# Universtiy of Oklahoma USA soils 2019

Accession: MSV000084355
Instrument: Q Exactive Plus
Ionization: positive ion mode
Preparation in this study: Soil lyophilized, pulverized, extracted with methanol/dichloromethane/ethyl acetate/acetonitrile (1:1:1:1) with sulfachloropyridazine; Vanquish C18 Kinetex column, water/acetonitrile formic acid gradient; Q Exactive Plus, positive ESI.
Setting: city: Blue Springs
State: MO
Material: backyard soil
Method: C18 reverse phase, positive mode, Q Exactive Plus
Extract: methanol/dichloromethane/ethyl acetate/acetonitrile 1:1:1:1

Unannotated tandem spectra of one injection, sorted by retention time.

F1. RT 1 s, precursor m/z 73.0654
Major, > 33 %:
55.0549, 73.0653
Minor, ≤ 8 %:
53.0393, 55.0186

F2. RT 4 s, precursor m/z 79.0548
Major, > 33 %:
79.0547
Moderate, 8–33 %:
53.0393, 63.9984
Minor, ≤ 8 %:
51.0238, 61.0113, 73.0436, 77.0390

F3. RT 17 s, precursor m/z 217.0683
Major, > 33 %:
185.0419, 217.0691
Moderate, 8–33 %:
56.9655, 84.9601
Minor, ≤ 8 %:
83.0499, 98.9756, 102.9702, 111.0441, 128.9865, 152.9381, 168.9739, 174.9848, 176.9796, 184.9685, 188.9739, 198.9838, 199.0005, 203.0158

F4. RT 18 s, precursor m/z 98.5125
Major, > 33 %:
56.9655
Moderate, 8–33 %:
87.0044

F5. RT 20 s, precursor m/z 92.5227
Major, > 33 %:
60.9583
Moderate, 8–33 %:
81.0148
Minor, ≤ 8 %:
90.0200

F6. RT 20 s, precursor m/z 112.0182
Major, > 33 %:
89.0023, 98.0075
Moderate, 8–33 %:
56.9655, 70.9423, 77.0133
Minor, ≤ 8 %:
68.0080, 88.0046, 88.9529

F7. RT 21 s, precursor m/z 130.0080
Major, > 33 %:
97.0079
Moderate, 8–33 %:
78.9975, 84.0448, 88.9530, 120.0237
Minor, ≤ 8 %:
106.9635

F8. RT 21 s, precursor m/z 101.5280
Major, > 33 %:
56.9655, 79.0183
Moderate, 8–33 %:
70.0131, 88.0235

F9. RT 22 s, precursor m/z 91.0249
Major, > 33 %:
56.9655
Moderate, 8–33 %:
79.0183
Minor, ≤ 8 %:
70.0130, 88.0235

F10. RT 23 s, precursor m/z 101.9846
Major, > 33 %:
56.9655, 79.0184
Moderate, 8–33 %:
70.0131, 88.0235

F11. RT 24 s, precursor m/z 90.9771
Major, > 33 %:
56.9655
Moderate, 8–33 %:
79.0184
Minor, ≤ 8 %:
88.0236

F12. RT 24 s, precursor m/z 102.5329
Major, > 33 %:
56.9655, 79.0184
Moderate, 8–33 %:
70.0131, 88.0236

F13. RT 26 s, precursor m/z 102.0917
Major, > 33 %:
56.9655, 79.0184
Moderate, 8–33 %:
70.0131, 88.0236

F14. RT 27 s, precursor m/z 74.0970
Major, > 33 %:
56.0502, 74.0970
Moderate, 8–33 %:
57.0342
Minor, ≤ 8 %:
71.0296

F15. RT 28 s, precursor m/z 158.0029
Major, > 33 %:
97.0079, 106.9922, 125.0025
Moderate, 8–33 %:
78.9975, 84.9601

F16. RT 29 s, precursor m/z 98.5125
Major, > 33 %:
56.9655
Moderate, 8–33 %:
87.0044

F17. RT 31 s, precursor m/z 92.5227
Major, > 33 %:
60.9584
Moderate, 8–33 %:
81.0148
Minor, ≤ 8 %:
59.9616, 90.0200

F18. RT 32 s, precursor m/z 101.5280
Major, > 33 %:
56.9655, 79.0183
Moderate, 8–33 %:
70.0131, 88.0235

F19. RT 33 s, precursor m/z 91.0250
Major, > 33 %:
56.9655
Moderate, 8–33 %:
63.0332, 79.0183
Minor, ≤ 8 %:
88.0233

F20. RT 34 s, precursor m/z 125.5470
Major, > 33 %:
84.9601, 98.9756, 116.9860
Moderate, 8–33 %:
56.9655, 102.9705
Minor, ≤ 8 %:
97.9916

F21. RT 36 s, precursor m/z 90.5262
Major, > 33 %:
56.9655, 61.0291, 62.0324
Moderate, 8–33 %:
63.0333
Minor, ≤ 8 %:
79.0184, 88.0234

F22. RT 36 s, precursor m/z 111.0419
Major, > 33 %:
88.0046, 97.0098
Moderate, 8–33 %:
56.9656
Minor, ≤ 8 %:
60.0452, 111.0447

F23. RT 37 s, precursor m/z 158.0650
Major, > 33 %:
98.9756, 116.9859, 134.9964
Moderate, 8–33 %:
56.9655
Minor, ≤ 8 %:
112.0463, 140.0016

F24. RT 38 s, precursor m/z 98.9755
Major, > 33 %:
56.9655, 87.0044, 98.9757
Moderate, 8–33 %:
71.9524, 88.0045, 97.0098
Minor, ≤ 8 %:
72.9376, 77.9993, 90.9481, 96.0097

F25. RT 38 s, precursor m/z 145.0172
Major, > 33 %:
56.9655, 122.0193
Moderate, 8–33 %:
84.9601, 97.0079
Minor, ≤ 8 %:
78.9975, 121.9665

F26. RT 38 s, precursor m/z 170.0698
Major, > 33 %:
98.9756, 116.9860, 134.9964
Moderate, 8–33 %:
56.9655, 61.0291, 84.9601, 158.0123
Minor, ≤ 8 %:
119.0191, 140.0017

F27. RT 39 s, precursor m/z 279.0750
Major, > 33 %:
84.9601, 191.0227
Moderate, 8–33 %:
102.9694, 120.9791, 138.9892, 149.0230, 208.9555, 209.0315
Minor, ≤ 8 %:
173.0121

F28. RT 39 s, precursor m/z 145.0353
Major, > 33 %:
56.9655, 122.0193
Moderate, 8–33 %:
84.9601, 97.0079
Minor, ≤ 8 %:
78.9975, 121.9662

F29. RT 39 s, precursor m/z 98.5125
Major, > 33 %:
56.9655
Moderate, 8–33 %:
87.0044
Minor, ≤ 8 %:
77.9992

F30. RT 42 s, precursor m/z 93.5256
Major, > 33 %:
71.0296
Moderate, 8–33 %:
62.0245, 80.0349
Minor, ≤ 8 %:
56.9655

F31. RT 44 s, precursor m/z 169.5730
Major, > 33 %:
98.9756, 116.9860, 134.9964
Moderate, 8–33 %:
56.9655, 61.0291, 84.9601, 158.0124
Minor, ≤ 8 %:
126.0439, 140.0018

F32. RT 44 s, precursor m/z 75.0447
Major, > 33 %:
75.0445
Moderate, 8–33 %:
56.9656, 58.0294, 71.2037
Minor, ≤ 8 %:
52.6131, 56.7211, 57.0455, 57.0537, 66.6311, 68.7001, 71.8627

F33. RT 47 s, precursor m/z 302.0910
Major, > 33 %:
84.9601, 191.0224
Moderate, 8–33 %:
102.9705, 173.0118
Minor, ≤ 8 %:
209.0330

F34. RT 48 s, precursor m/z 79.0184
Major, > 33 %:
56.9654
Moderate, 8–33 %:
61.0290, 67.5104, 76.5156, 79.0220
Minor, ≤ 8 %:
58.5052, 63.9983

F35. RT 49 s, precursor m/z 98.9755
Major, > 33 %:
56.9655, 87.0044, 98.9756
Moderate, 8–33 %:
71.9524, 72.9375, 88.0045
Minor, ≤ 8 %:
71.0496, 77.9992, 90.9482, 96.0095, 97.0098

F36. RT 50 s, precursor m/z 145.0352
Major, > 33 %:
56.9655, 122.0193
Moderate, 8–33 %:
84.9601, 97.0079
Minor, ≤ 8 %:
78.9975

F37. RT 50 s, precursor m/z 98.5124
Major, > 33 %:
56.9655
Moderate, 8–33 %:
87.0044

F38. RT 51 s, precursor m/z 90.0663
Major, > 33 %:
61.0291, 62.0324
Moderate, 8–33 %:
56.9655

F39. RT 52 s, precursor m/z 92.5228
Major, > 33 %:
60.9583
Moderate, 8–33 %:
63.0333, 64.0367, 81.0149
Minor, ≤ 8 %:
90.0198

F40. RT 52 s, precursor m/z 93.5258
Major, > 33 %:
71.0296
Moderate, 8–33 %:
80.0349
Minor, ≤ 8 %:
62.0245
